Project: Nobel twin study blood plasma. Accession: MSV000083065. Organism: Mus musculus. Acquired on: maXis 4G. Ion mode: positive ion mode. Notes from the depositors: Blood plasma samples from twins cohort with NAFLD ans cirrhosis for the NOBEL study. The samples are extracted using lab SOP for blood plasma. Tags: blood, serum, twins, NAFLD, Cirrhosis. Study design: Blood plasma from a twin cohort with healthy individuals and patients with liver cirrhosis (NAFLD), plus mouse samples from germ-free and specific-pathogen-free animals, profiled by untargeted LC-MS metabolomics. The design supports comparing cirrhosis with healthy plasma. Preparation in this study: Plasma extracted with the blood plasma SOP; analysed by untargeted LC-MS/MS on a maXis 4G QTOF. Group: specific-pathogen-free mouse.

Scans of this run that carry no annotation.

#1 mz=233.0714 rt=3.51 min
> (84.0170) 17
> (114.9468) 17
> (116.0164) 13
> (129.0231) 27
> (131.0094) 14
> (133.0208) 16
> (133.9324) 14
> (147.0368) 32
> (149.0097) 14
> (150.9299) 17
> (154.9496) 14
> (159.0029) 15
> (164.9836) 14
> (165.0838) 16
> (171.0330) 15
> (183.9555) 12
> (189.9885) 14
> (205.0774) 60
> (207.1716) 17
> (211.9937) 13
> (223.0873) 100
> (233.0721) 96

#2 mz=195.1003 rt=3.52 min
> (109.9600) 12
> (113.0636) 2
> (113.9433) 7
> (123.0449) 5
> (126.9389) 7
> (129.0467) 7
> (131.0016) 11
> (133.0612) 7
> (135.0480) 26
> (136.0496) 6
> (138.0659) 11
> (141.9756) 7
> (150.9904) 8
> (153.9504) 13
> (155.9097) 3
> (162.0581) 11
> (166.0099) 5
> (167.0286) 6
> (170.9405) 4
> (170.9835) 5
> (175.0332) 7
> (195.0991) 100

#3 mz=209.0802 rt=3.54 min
> (84.9615) 9
> (97.0275) 12
> (105.0352) 9
> (106.0628) 12
> (112.9909) 8
> (123.0429) 15
> (125.9861) 11
> (130.0635) 10
> (131.0032) 32
> (131.1047) 9
> (143.9998) 14
> (145.0017) 10
> (146.9946) 10
> (149.1193) 8
> (166.9850) 9
> (183.0182) 11
> (183.0652) 12
> (184.9863) 13
> (186.9885) 10
> (196.0880) 12
> (206.8901) 13
> (209.0793) 100

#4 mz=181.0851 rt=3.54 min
> (85.9303) 14
> (95.9740) 17
> (97.9696) 52
> (99.9509) 14
> (113.9654) 51
> (116.9392) 25
> (119.9096) 20
> (123.0439) 30
> (128.0243) 18
> (131.9767) 20
> (139.9250) 49
> (141.9588) 92
> (151.0745) 19
> (153.9505) 14
> (155.9633) 17
> (157.0202) 11
> (157.9743) 48
> (159.9769) 48
> (162.9397) 19
> (163.0799) 16
> (176.0274) 13
> (181.0839) 100

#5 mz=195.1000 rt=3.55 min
> (76.0399) 6
> (77.0441) 4
> (91.0560) 25
> (108.9628) 7
> (109.9603) 10
> (123.0416) 6
> (131.0043) 3
> (132.0440) 4
> (133.0851) 3
> (135.0483) 6
> (140.9843) 3
> (152.9544) 3
> (153.0962) 3
> (153.9501) 8
> (156.9598) 4
> (159.0495) 4
> (159.0946) 4
> (167.9413) 4
> (171.9588) 3
> (178.9822) 3
> (179.1035) 4
> (195.1008) 100

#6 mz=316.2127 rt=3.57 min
> (84.0836) 7
> (99.9855) 6
> (102.0922) 61
> (120.9577) 8
> (137.0922) 9
> (147.0815) 7
> (149.0632) 20
> (150.0604) 7
> (154.9653) 7
> (171.1041) 9
> (175.0235) 12
> (188.9284) 7
> (199.0632) 6
> (202.0170) 7
> (252.9992) 7
> (255.9476) 9
> (256.0884) 7
> (265.1045) 6
> (275.0139) 7
> (300.1941) 6
> (303.0518) 7
> (316.2114) 100

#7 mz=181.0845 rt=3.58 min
> (97.9709) 17
> (111.0826) 21
> (112.9900) 12
> (113.9662) 11
> (116.9660) 11
> (120.9099) 11
> (123.0413) 30
> (123.0830) 30
> (123.1185) 12
> (131.9767) 28
> (136.0556) 15
> (136.0716) 13
> (139.9257) 18
> (141.9212) 14
> (141.9585) 37
> (146.0450) 18
> (147.0501) 17
> (149.0134) 16
> (158.9718) 11
> (159.9694) 94
> (176.9800) 12
> (181.0806) 100

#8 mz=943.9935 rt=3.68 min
> (105.0478) 11
> (208.8880) 14
> (294.8069) 10
> (322.3815) 13
> (367.0210) 12
> (376.8705) 10
> (395.8559) 13
> (398.8555) 17
> (432.8938) 12
> (448.3642) 9
> (523.3428) 14
> (569.8411) 12
> (629.8605) 17
> (657.7791) 12
> (762.3309) 11
> (773.8130) 18
> (803.7415) 11
> (812.6222) 11
> (819.0604) 15
> (847.4383) 9
> (929.7200) 11
> (944.0047) 100

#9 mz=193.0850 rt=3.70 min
> (80.9413) 4
> (107.9626) 20
> (108.9642) 5
> (116.0406) 4
> (117.9949) 4
> (135.0480) 4
> (136.0496) 4
> (138.0686) 4
> (139.1101) 4
> (148.0405) 4
> (149.0130) 4
> (151.9497) 24
> (152.9534) 6
> (153.9506) 3
> (158.0438) 3
> (160.0574) 4
> (164.9816) 6
> (169.9590) 24
> (170.9637) 6
> (171.9655) 6
> (172.9843) 3
> (193.0847) 100

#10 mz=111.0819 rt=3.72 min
> (77.9998) 29
> (82.0565) 12
> (82.9315) 7
> (82.9975) 9
> (83.0492) 11
> (87.0058) 100
> (88.0082) 9
> (93.0201) 9
> (96.0116) 67
> (97.0120) 7
> (98.0091) 10
> (99.0163) 31
> (99.9485) 7
> (100.1276) 10
> (105.0183) 10
> (107.0149) 12
> (108.0217) 15
> (111.0848) 26

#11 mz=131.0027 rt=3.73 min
> (78.9990) 93
> (86.0596) 93
> (88.0092) 59
> (88.9536) 93
> (89.9410) 59
> (92.9854) 61
> (94.0242) 93
> (96.9627) 34
> (97.0063) 54
> (111.9859) 61
> (112.0777) 80
> (113.9651) 61
> (119.0086) 100
> (121.9654) 88
> (122.0216) 71
> (131.0060) 63

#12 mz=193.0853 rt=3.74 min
> (105.9636) 6
> (106.9673) 5
> (107.9557) 11
> (110.9774) 5
> (123.0833) 5
> (123.9643) 8
> (130.9335) 5
> (135.0017) 6
> (135.0456) 20
> (144.9265) 5
> (149.0375) 5
> (151.9494) 21
> (153.9537) 6
> (153.9896) 5
> (155.8956) 5
> (160.0490) 6
> (164.9877) 11
> (165.1303) 5
> (167.0206) 5
> (169.9624) 33
> (170.9794) 6
> (193.0854) 100

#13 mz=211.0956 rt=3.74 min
> (81.0355) 15
> (82.0256) 11
> (82.0771) 11
> (84.9623) 43
> (106.0424) 10
> (108.9963) 11
> (109.0652) 12
> (123.0411) 33
> (130.0882) 14
> (137.0250) 12
> (143.9988) 12
> (145.9936) 19
> (149.9470) 21
> (152.9527) 10
> (162.0116) 33
> (168.9591) 12
> (178.9844) 11
> (186.9902) 10
> (188.0227) 11
> (195.1339) 11
> (209.0784) 13
> (211.0964) 100

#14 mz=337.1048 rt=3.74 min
> (98.9777) 12
> (111.0807) 11
> (134.9780) 8
> (147.0165) 18
> (169.0166) 10
> (169.1143) 16
> (171.1063) 14
> (190.9541) 12
> (194.9942) 20
> (205.0013) 18
> (209.0782) 11
> (211.0941) 16
> (219.0575) 11
> (228.8822) 12
> (234.0533) 12
> (242.0273) 16
> (247.0501) 11
> (259.0449) 10
> (291.0055) 11
> (296.9847) 16
> (320.1255) 12
> (337.1061) 100

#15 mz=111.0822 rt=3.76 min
> (77.0385) 6
> (77.9988) 20
> (79.0229) 4
> (82.9983) 5
> (84.0540) 4
> (86.9763) 4
> (87.0055) 100
> (87.9823) 5
> (93.0835) 7
> (96.0111) 44
> (97.0101) 5
> (97.1335) 2
> (99.0156) 18
> (99.9488) 6
> (105.0159) 10
> (107.0375) 6
> (109.0209) 6
> (109.0618) 5
> (111.0826) 36

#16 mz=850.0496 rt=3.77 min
> (80.9465) 6
> (175.9879) 4
> (208.9673) 4
> (236.9611) 9
> (280.8831) 4
> (286.3105) 6
> (299.9247) 5
> (304.9363) 6
> (324.9308) 4
> (328.3102) 4
> (342.0429) 5
> (388.9246) 5
> (445.9130) 4
> (451.9429) 5
> (551.9926) 4
> (563.9680) 7
> (646.2326) 4
> (676.9676) 7
> (808.0016) 100
> (809.0014) 21
> (809.9995) 9
> (850.0547) 17

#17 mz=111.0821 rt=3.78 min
> (78.0005) 14
> (82.9972) 15
> (87.0060) 100
> (88.0244) 8
> (89.0044) 3
> (94.0719) 2
> (96.0107) 45
> (97.0300) 10
> (98.0029) 10
> (98.9847) 6
> (99.0146) 6
> (105.0172) 6
> (109.0221) 6
> (111.0831) 40

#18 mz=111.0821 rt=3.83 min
> (78.0007) 22
> (79.0195) 8
> (84.9957) 5
> (87.0053) 100
> (88.0247) 9
> (93.0680) 4
> (96.0105) 88
> (99.0156) 15
> (111.0810) 33

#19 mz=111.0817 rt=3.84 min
> (78.0000) 26
> (79.0200) 15
> (82.9992) 15
> (83.9987) 4
> (84.0159) 6
> (87.0059) 96
> (88.0238) 4
> (89.0064) 8
> (93.0223) 8
> (96.0110) 100
> (97.0124) 11
> (97.0312) 11
> (99.0149) 29
> (105.0161) 16
> (111.0814) 43

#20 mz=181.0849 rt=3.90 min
> (95.9738) 6
> (96.9703) 7
> (97.9647) 10
> (100.9897) 6
> (112.9587) 6
> (113.9678) 22
> (121.1039) 14
> (123.0433) 7
> (123.0813) 17
> (133.9932) 7
> (138.0609) 10
> (139.8177) 8
> (139.9269) 11
> (140.9531) 7
> (141.9593) 34
> (157.9747) 6
> (159.0602) 6
> (159.9733) 39
> (163.9829) 9
> (165.9853) 9
> (177.9655) 6
> (181.0851) 100

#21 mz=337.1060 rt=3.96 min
> (81.0374) 12
> (99.8935) 17
> (144.9807) 9
> (158.9762) 10
> (161.0311) 17
> (165.0179) 11
> (166.9413) 9
> (171.1033) 8
> (194.0871) 13
> (205.9636) 12
> (208.8522) 9
> (209.0526) 11
> (224.0377) 8
> (243.9121) 16
> (275.0566) 9
> (277.1466) 14
> (277.1852) 19
> (288.8980) 14
> (297.0498) 10
> (297.0757) 16
> (313.2041) 9
> (337.1069) 100

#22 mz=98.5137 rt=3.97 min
> (82.9966) 18
> (86.0077) 13
> (87.0066) 100
> (88.0062) 14
> (96.0098) 12
> (96.1084) 13

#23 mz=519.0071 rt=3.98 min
> (87.0464) 52
> (107.0862) 52
> (129.0546) 55
> (175.0256) 66
> (183.0992) 77
> (205.0736) 66
> (229.9179) 74
> (278.8503) 82
> (284.9593) 57
> (336.0893) 57
> (343.0763) 78
> (355.0481) 78
> (363.0509) 62
> (381.7688) 54
> (397.4808) 62
> (404.4901) 62
> (405.0287) 100
> (415.8935) 62
> (416.0280) 54
> (441.0208) 57
> (467.9988) 62
> (507.5019) 94

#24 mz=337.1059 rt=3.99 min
> (115.9550) 10
> (130.0463) 12
> (131.0016) 13
> (135.0386) 10
> (157.0201) 10
> (177.0258) 10
> (178.0464) 12
> (204.0942) 10
> (210.9824) 10
> (216.0029) 14
> (228.9450) 9
> (232.9598) 11
> (245.0697) 8
> (247.0660) 14
> (252.9588) 11
> (253.0125) 10
> (264.8788) 11
> (274.9420) 10
> (276.9501) 9
> (295.0027) 9
> (308.0100) 9
> (337.1073) 100

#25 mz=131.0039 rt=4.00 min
> (79.0237) 24
> (87.0047) 100
> (90.9046) 23
> (92.0157) 17
> (96.0145) 24
> (97.0121) 23
> (97.0290) 24
> (98.0179) 18
> (98.9388) 6
> (99.0206) 49
> (100.0158) 26
> (100.9378) 14
> (104.0088) 20
> (112.9679) 18
> (113.0616) 18
> (113.9657) 16
> (115.9628) 11
> (122.0179) 32
> (125.9621) 22
> (128.0571) 25

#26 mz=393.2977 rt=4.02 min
> (130.9989) 11
> (182.9800) 16
> (187.0265) 11
> (195.0160) 10
> (201.0487) 11
> (214.9590) 13
> (230.9207) 15
> (252.0275) 11
> (264.9995) 11
> (269.9421) 12
> (284.9549) 11
> (318.0385) 11
> (319.0417) 13
> (321.3495) 13
> (324.9017) 11
> (344.9043) 11
> (358.9670) 14
> (362.8180) 11
> (370.0775) 11
> (373.8802) 12
> (384.0721) 14
> (393.2965) 100

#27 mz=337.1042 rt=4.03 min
> (111.0434) 80
> (117.9341) 66
> (149.0119) 100
> (165.0211) 58
> (166.9692) 61
> (187.9084) 61
> (189.8715) 58
> (202.9971) 81
> (205.1053) 66
> (224.9479) 98
> (224.9745) 56
> (234.0124) 78
> (234.9920) 71
> (263.0045) 64
> (269.0679) 66
> (276.8834) 71
> (280.8181) 61
> (281.0032) 80
> (282.0114) 90
> (313.0788) 58
> (319.2359) 66
> (335.2582) 56

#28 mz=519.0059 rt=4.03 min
> (89.0621) 37
> (229.9316) 46
> (249.0310) 41
> (288.9926) 47
> (313.2009) 41
> (347.9684) 38
> (354.3769) 53
> (358.9714) 50
> (367.9271) 46
> (373.0256) 43
> (379.9061) 39
> (384.4495) 38
> (384.4738) 49
> (420.9084) 46
> (421.9998) 39
> (454.9309) 39
> (485.4863) 48
> (493.9644) 48
> (498.4989) 100
> (499.2761) 40
> (501.7151) 52
> (507.4889) 84

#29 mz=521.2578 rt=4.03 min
> (123.0800) 7
> (136.9349) 8
> (197.0113) 9
> (197.9877) 9
> (235.1041) 9
> (246.9217) 8
> (247.8534) 8
> (257.9251) 8
> (263.9566) 8
> (275.9830) 8
> (279.1404) 9
> (339.9413) 10
> (376.0085) 10
> (392.9810) 8
> (426.0245) 8
> (442.8429) 10
> (451.9959) 10
> (489.6874) 11
> (498.4919) 23
> (507.5011) 10
> (507.9998) 21
> (521.2570) 100

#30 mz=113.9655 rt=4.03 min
> (89.0206) 17
> (90.9501) 56
> (91.0029) 51
> (92.0011) 18
> (98.9854) 13
> (100.0266) 7
> (101.0707) 5
> (104.0112) 11
> (113.9646) 100

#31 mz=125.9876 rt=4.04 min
> (83.0872) 9
> (83.9758) 8
> (84.0157) 9
> (84.9614) 100
> (102.9738) 16
> (109.0672) 9
> (111.0425) 16
> (115.9449) 7
> (115.9668) 19
> (124.0376) 16

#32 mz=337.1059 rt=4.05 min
> (113.0975) 7
> (125.1007) 6
> (148.9651) 7
> (175.0681) 12
> (185.0455) 6
> (187.9429) 7
> (205.0204) 7
> (205.1194) 6
> (218.0325) 7
> (223.8734) 6
> (226.0529) 6
> (235.0489) 7
> (257.8871) 6
> (279.8470) 10
> (280.9612) 9
> (284.9697) 6
> (293.8352) 6
> (302.9387) 7
> (310.3650) 7
> (326.9132) 7
> (334.8834) 7
> (337.1074) 100

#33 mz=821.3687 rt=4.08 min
> (118.0862) 18
> (120.0837) 8
> (145.0611) 10
> (175.1102) 17
> (186.1225) 10
> (189.0932) 12
> (199.0707) 8
> (217.0818) 23
> (218.0888) 16
> (244.1326) 16
> (289.1515) 12
> (354.1803) 8
> (418.2097) 12
> (505.2178) 14
> (505.2534) 10
> (506.2250) 15
> (506.2660) 11
> (604.2675) 8
> (618.3265) 9
> (762.3287) 12
> (794.6570) 8
> (821.3707) 100

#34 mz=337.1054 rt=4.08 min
> (75.9443) 10
> (147.9193) 9
> (151.0077) 7
> (165.0253) 9
> (169.0389) 13
> (192.9202) 9
> (196.0014) 8
> (197.1299) 8
> (202.8829) 12
> (213.8809) 9
> (227.0579) 11
> (229.0759) 7
> (236.9996) 8
> (237.1132) 9
> (237.9882) 11
> (241.0793) 13
> (246.9181) 11
> (258.9577) 14
> (281.0562) 11
> (300.9700) 13
> (315.0515) 7
> (337.1084) 100

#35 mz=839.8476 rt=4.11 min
> (129.0565) 26
> (223.1243) 18
> (297.1182) 18
> (341.9496) 17
> (412.8655) 17
> (429.4215) 19
> (486.0065) 18
> (490.8540) 20
> (513.2593) 24
> (518.8818) 20
> (520.9811) 17
> (543.7030) 17
> (543.9665) 18
> (629.7423) 20
> (649.8071) 21
> (684.2899) 20
> (685.2590) 23
> (701.9279) 26
> (725.9143) 18
> (791.0030) 18
> (836.0289) 24
> (839.8408) 100

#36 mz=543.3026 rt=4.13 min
> (89.0629) 53
> (95.0116) 13
> (129.0544) 13
> (133.0887) 37
> (155.0729) 20
> (176.1101) 14
> (177.1149) 18
> (195.1207) 13
> (229.9254) 20
> (250.9150) 19
> (264.0855) 12
> (287.1389) 19
> (328.9333) 15
> (386.4731) 15
> (393.9358) 17
> (498.4926) 100
> (507.4920) 58
> (509.5060) 13
> (510.0007) 32
> (526.5128) 32
> (527.0118) 15
> (543.2977) 68

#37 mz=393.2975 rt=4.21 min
> (115.0401) 6
> (132.8908) 9
> (149.0249) 9
> (166.9799) 6
> (193.0987) 13
> (199.0066) 12
> (201.9232) 9
> (208.9220) 8
> (239.0325) 6
> (243.0283) 10
> (250.9511) 7
> (255.8871) 6
> (259.0205) 8
> (261.0166) 10
> (276.8275) 8
> (305.0018) 7
> (311.0042) 7
> (321.0926) 7
> (347.1903) 11
> (360.0097) 7
> (371.8336) 8
> (393.2958) 100

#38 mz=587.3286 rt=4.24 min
> (87.0441) 26
> (89.0615) 37
> (113.0606) 16
> (133.0869) 52
> (167.0296) 14
> (177.1105) 29
> (269.1324) 13
> (269.8825) 16
> (288.1462) 16
> (304.9337) 14
> (305.1566) 21
> (339.8125) 13
> (350.9367) 15
> (405.0999) 13
> (411.2108) 16
> (432.8484) 13
> (455.2528) 19
> (487.0904) 13
> (543.2936) 20
> (551.2906) 14
> (584.2394) 13
> (587.3263) 100

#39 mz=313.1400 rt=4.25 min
> (127.0726) 60
> (147.9634) 34
> (149.0648) 100
> (157.0125) 43
> (163.0281) 67
> (174.9549) 41
> (181.0756) 36
> (186.9695) 37
> (190.9604) 40
> (190.9835) 47
> (201.0780) 37
> (217.0483) 36
> (238.9842) 38
> (241.0197) 40
> (251.1279) 69
> (274.1389) 48
> (276.8878) 44
> (278.0960) 73
> (280.1052) 44
> (294.1338) 37
> (296.1435) 40
> (311.1361) 71

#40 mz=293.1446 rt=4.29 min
> (89.0599) 11
> (123.0785) 12
> (129.8905) 8
> (149.0227) 11
> (163.1130) 10
> (169.9895) 11
> (185.9218) 11
> (189.0386) 8
> (191.0938) 11
> (197.0079) 13
> (201.8618) 13
> (203.0493) 10
> (228.0972) 13
> (233.0746) 8
> (249.1171) 11
> (253.0514) 11
> (263.0687) 11
> (269.0299) 17
> (271.1352) 11
> (273.1429) 12
> (277.1033) 12
> (293.1443) 100

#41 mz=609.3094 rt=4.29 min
> (137.0808) 9
> (141.0225) 9
> (179.0391) 10
> (195.0152) 10
> (203.0284) 11
> (213.1740) 9
> (235.8972) 9
> (283.0988) 13
> (294.9018) 10
> (360.8502) 9
> (431.0307) 11
> (440.4533) 11
> (478.3487) 11
> (489.8921) 9
> (489.9389) 9
> (494.9162) 11
> (511.0304) 9
> (531.4505) 12
> (562.5325) 9
> (567.1271) 9
> (605.1176) 10
> (609.3090) 100

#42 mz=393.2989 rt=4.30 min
> (138.9862) 12
> (166.9812) 14
> (173.9485) 15
> (195.8822) 15
> (200.9165) 15
> (202.9110) 15
> (212.9189) 13
> (215.0588) 15
> (218.9882) 15
> (243.0423) 18
> (259.8212) 13
> (279.0806) 14
> (303.0555) 16
> (307.8918) 12
> (326.0288) 13
> (330.9735) 12
> (333.1686) 13
> (333.9127) 15
> (348.0635) 23
> (354.0158) 13
> (371.1685) 14
> (393.2968) 100

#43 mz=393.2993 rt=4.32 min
> (99.9880) 8
> (105.0355) 7
> (136.9405) 7
> (138.9698) 7
> (149.0148) 16
> (151.0304) 8
> (167.0104) 7
> (175.0298) 7
> (190.8578) 6
> (253.9682) 6
> (262.9817) 9
> (264.9212) 6
> (266.9686) 7
> (283.9814) 6
> (285.1789) 10
> (295.9820) 10
> (321.9919) 7
> (324.9375) 8
> (333.9724) 7
> (339.9815) 8
> (351.7690) 6
> (393.2993) 100

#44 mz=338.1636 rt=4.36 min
> (84.9645) 6
> (89.0602) 5
> (133.0924) 9
> (136.1270) 6
> (139.9533) 9
> (155.0010) 6
> (172.9877) 6
> (177.0087) 7
> (182.9737) 7
> (187.0061) 6
> (196.8721) 5
> (203.0169) 6
> (206.0816) 8
> (243.0477) 5
> (255.0000) 7
> (277.0028) 6
> (284.0374) 6
> (294.9686) 6
> (297.2570) 7
> (308.8912) 6
> (336.1610) 6
> (338.1629) 100

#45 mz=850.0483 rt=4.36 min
> (191.0323) 6
> (212.9132) 6
> (217.9740) 6
> (245.9309) 8
> (339.9417) 8
> (345.0532) 5
> (354.1003) 5
> (381.4680) 6
> (558.3328) 7
> (562.4880) 6
> (604.8929) 6
> (661.2139) 6
> (665.7224) 5
> (675.9976) 6
> (682.8688) 5
> (701.9493) 6
> (737.9036) 6
> (807.8424) 12
> (808.0018) 100
> (809.0051) 18
> (811.0060) 6
> (850.0364) 28

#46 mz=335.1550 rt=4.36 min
> (111.0442) 7
> (131.0029) 8
> (139.0063) 9
> (140.0694) 8
> (151.0960) 7
> (152.0438) 9
> (161.0612) 8
> (166.9793) 8
> (189.0374) 10
> (191.1790) 8
> (205.0103) 8
> (251.1723) 7
> (256.0651) 9
> (260.1135) 7
> (266.1933) 8
> (275.8755) 8
> (283.0991) 7
> (284.0398) 7
> (321.1237) 9
> (327.1671) 8
> (331.1094) 7
> (335.1561) 100

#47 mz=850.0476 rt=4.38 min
> (175.9954) 9
> (187.9417) 7
> (212.9172) 7
> (215.9679) 11
> (245.9385) 8
> (282.0072) 9
> (326.9927) 9
> (332.9817) 7
> (359.9451) 10
> (362.7074) 9
> (515.9745) 7
> (533.0387) 6
> (543.9574) 13
> (611.2556) 8
> (639.4403) 7
> (675.9735) 16
> (682.4689) 9
> (702.7866) 7
> (807.9955) 100
> (809.0165) 23
> (810.0250) 8
> (850.0480) 9

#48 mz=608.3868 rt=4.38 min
> (87.0451) 5
> (89.0623) 46
> (131.0732) 12
> (133.0870) 67
> (175.1008) 7
> (177.1145) 17
> (221.1370) 16
> (283.1715) 4
> (290.8660) 4
> (309.1893) 10
> (316.8353) 4
> (327.1937) 9
> (329.1568) 4
> (378.8897) 6
> (439.9669) 6
> (479.1036) 4
> (504.9435) 6
> (549.3643) 4
> (591.3605) 77
> (592.3633) 34
> (593.3654) 13
> (608.3816) 100

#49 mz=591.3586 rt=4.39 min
> (89.0617) 100
> (90.0653) 12
> (133.0880) 88
> (135.0885) 7
> (149.0285) 7
> (177.1112) 31
> (178.1235) 7
> (219.1287) 10
> (221.1464) 12
> (279.0516) 11
> (316.9955) 9
> (353.2256) 10
> (355.0133) 11
> (355.2176) 7
> (364.9338) 8
> (367.4402) 8
> (451.8268) 8
> (496.9522) 15
> (510.0939) 7
> (526.9622) 7
> (547.3393) 10
> (591.3569) 73

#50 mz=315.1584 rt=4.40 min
> (89.0626) 17
> (115.0761) 9
> (133.1040) 7
> (149.0609) 22
> (157.0172) 10
> (159.0660) 7
> (177.1151) 10
> (184.9915) 9
> (188.0979) 7
> (189.0478) 12
> (218.9533) 7
> (223.9993) 9
> (224.9351) 13
> (233.0744) 11
> (237.0280) 7
> (259.0662) 7
> (261.9985) 10
> (268.0721) 7
> (277.0838) 9
> (291.9927) 7
> (293.1462) 21
> (315.1597) 100

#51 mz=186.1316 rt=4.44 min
> (99.9722) 12
> (100.9689) 12
> (102.8898) 12
> (109.0660) 18
> (112.0116) 21
> (113.9652) 12
> (127.0941) 27
> (136.9519) 12
> (143.9958) 12
> (145.1049) 53
> (147.9626) 13
> (150.0578) 13
> (161.0359) 18
> (163.1144) 100
> (163.9463) 19
> (164.1173) 12
> (165.0519) 12
> (167.1123) 16
> (174.9506) 15
> (181.1230) 21
> (182.1371) 15
> (186.1306) 21

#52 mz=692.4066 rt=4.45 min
> (87.0461) 5
> (89.0617) 47
> (99.0445) 13
> (111.0447) 12
> (117.0910) 4
> (133.0869) 23
> (139.0806) 4
> (173.0849) 4
> (177.1120) 5
> (297.9658) 4
> (305.1619) 5
> (331.1764) 6
> (375.9693) 5
> (393.2107) 6
> (545.4868) 5
> (550.9103) 4
> (556.4352) 4
> (603.9185) 5
> (675.3757) 91
> (676.3841) 23
> (677.3851) 22
> (692.4050) 100

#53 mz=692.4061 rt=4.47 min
> (89.0629) 42
> (99.0448) 24
> (107.0667) 12
> (117.0903) 24
> (129.0582) 11
> (133.0873) 30
> (155.0729) 11
> (239.1521) 18
> (243.1242) 16
> (264.9352) 11
> (395.2348) 12
> (440.9240) 13
> (460.3679) 13
> (484.8864) 12
> (503.9757) 11
> (556.5583) 17
> (587.3229) 14
> (591.9179) 18
> (608.5380) 14
> (675.3800) 100
> (676.3854) 14
> (692.4022) 66

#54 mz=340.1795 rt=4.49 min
> (89.0616) 5
> (133.0846) 2
> (155.1062) 3
> (167.0847) 3
> (171.0406) 3
> (180.9901) 3
> (190.9929) 3
> (205.0479) 4
> (211.0633) 3
> (214.1873) 2
> (228.0434) 3
> (240.0264) 3
> (249.0659) 3
> (249.1928) 3
> (249.9769) 2
> (261.0289) 3
> (279.0764) 3
> (300.0685) 3
> (317.0172) 5
> (331.2147) 3
> (338.1832) 4
> (340.1776) 100

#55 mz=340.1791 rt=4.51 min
> (90.0646) 15
> (149.0381) 14
> (153.0023) 13
> (158.9287) 16
> (163.0773) 13
> (166.0864) 13
> (184.8809) 16
> (187.1570) 20
> (198.9700) 14
> (207.0947) 13
> (230.0082) 18
> (234.9844) 13
> (238.9236) 13
> (251.1024) 13
> (280.0971) 22
> (282.8926) 12
> (287.1846) 15
> (293.9046) 13
> (334.9079) 13
> (337.6811) 19
> (338.1094) 17
> (340.1751) 100

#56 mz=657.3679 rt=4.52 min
> (169.0160) 7
> (190.9333) 6
> (208.9488) 8
> (224.9396) 8
> (227.7528) 7
> (229.0846) 7
> (283.1080) 9
> (293.1364) 7
> (293.3414) 6
> (295.9434) 11
> (320.9354) 7
> (330.9155) 7
> (422.1139) 7
> (424.9196) 6
> (472.5602) 8
> (485.9601) 6
> (505.3932) 6
> (523.9802) 7
> (566.9007) 6
> (649.2515) 7
> (654.3453) 7
> (657.3647) 100

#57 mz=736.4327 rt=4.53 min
> (87.0462) 6
> (89.0609) 63
> (90.0626) 10
> (127.0735) 8
> (131.0690) 6
> (133.0871) 18
> (155.0740) 9
> (177.1155) 13
> (199.0982) 16
> (219.1243) 7
> (349.1967) 7
> (503.9764) 6
> (536.8701) 6
> (628.9665) 6
> (631.3455) 6
> (675.3816) 9
> (719.2156) 6
> (719.4071) 74
> (720.4028) 32
> (721.4202) 6
> (725.3442) 6
> (736.4353) 100

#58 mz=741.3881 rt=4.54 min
> (87.0472) 1
> (88.0481) 1
> (89.0602) 1
> (103.0437) 1
> (111.0429) 1
> (133.0915) 1
> (287.1566) 1
> (450.8740) 1
> (533.9427) 1
> (675.6942) 1
> (720.4025) 1
> (721.4185) 1
> (737.4387) 3
> (738.4397) 2
> (741.3889) 100

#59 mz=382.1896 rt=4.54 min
> (89.0618) 5
> (131.0043) 2
> (133.0889) 2
> (161.0642) 2
> (165.0822) 4
> (172.9394) 2
> (173.9966) 1
> (181.0950) 2
> (203.0694) 2
> (239.0998) 2
> (254.9760) 2
> (277.0976) 2
> (282.1313) 2
> (283.1284) 2
> (287.0339) 2
> (299.0363) 2
> (347.1727) 2
> (371.2061) 2
> (371.6903) 2
> (379.6862) 8
> (380.1820) 6
> (382.1895) 100

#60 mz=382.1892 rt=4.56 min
> (89.0627) 25
> (146.9916) 9
> (157.0198) 10
> (158.0481) 10
> (161.0675) 12
> (165.9966) 7
> (180.0651) 7
> (196.0978) 12
> (197.0378) 11
> (224.9299) 9
> (233.0750) 10
> (240.9458) 8
> (252.1264) 11
> (261.1136) 8
> (263.1076) 10
> (281.0573) 11
> (355.1955) 11
> (370.0021) 8
> (376.2068) 9
> (379.6805) 8
> (380.1817) 26
> (382.1895) 100

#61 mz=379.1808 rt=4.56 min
> (98.9786) 16
> (111.9976) 15
> (158.9260) 15
> (180.9084) 13
> (197.0845) 13
> (208.1050) 12
> (209.0290) 15
> (239.1517) 26
> (254.8191) 14
> (274.1452) 18
> (295.0119) 16
> (305.1587) 15
> (307.0705) 15
> (308.0376) 16
> (312.9946) 15
> (326.1566) 16
> (327.3818) 16
> (348.9882) 16
> (360.2056) 23
> (368.7226) 15
> (370.8755) 15
> (379.1825) 100

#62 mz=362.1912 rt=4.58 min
> (88.9787) 2
> (89.0609) 8
> (102.0690) 3
> (122.0689) 2
> (133.0854) 3
> (188.1066) 6
> (210.1200) 2
> (230.0917) 2
> (251.0022) 2
> (252.0895) 2
> (257.0738) 2
> (262.9351) 2
> (267.9893) 2
> (307.0889) 2
> (316.9475) 2
> (328.2233) 2
> (351.7031) 3
> (352.0943) 2
> (352.9054) 2
> (359.6879) 4
> (360.1838) 7
> (362.1920) 100

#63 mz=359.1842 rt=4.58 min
> (84.9647) 6
> (89.0627) 24
> (107.0726) 8
> (132.0783) 6
> (144.0776) 9
> (145.0170) 6
> (155.1043) 6
> (166.0934) 18
> (175.0966) 6
> (177.1116) 13
> (188.1056) 11
> (215.0641) 6
> (232.1314) 5
> (233.0690) 11
> (259.0884) 11
> (262.1283) 9
> (277.0908) 5
> (293.1623) 7
> (298.6743) 8
> (321.1207) 7
> (351.7023) 6
> (359.1813) 100
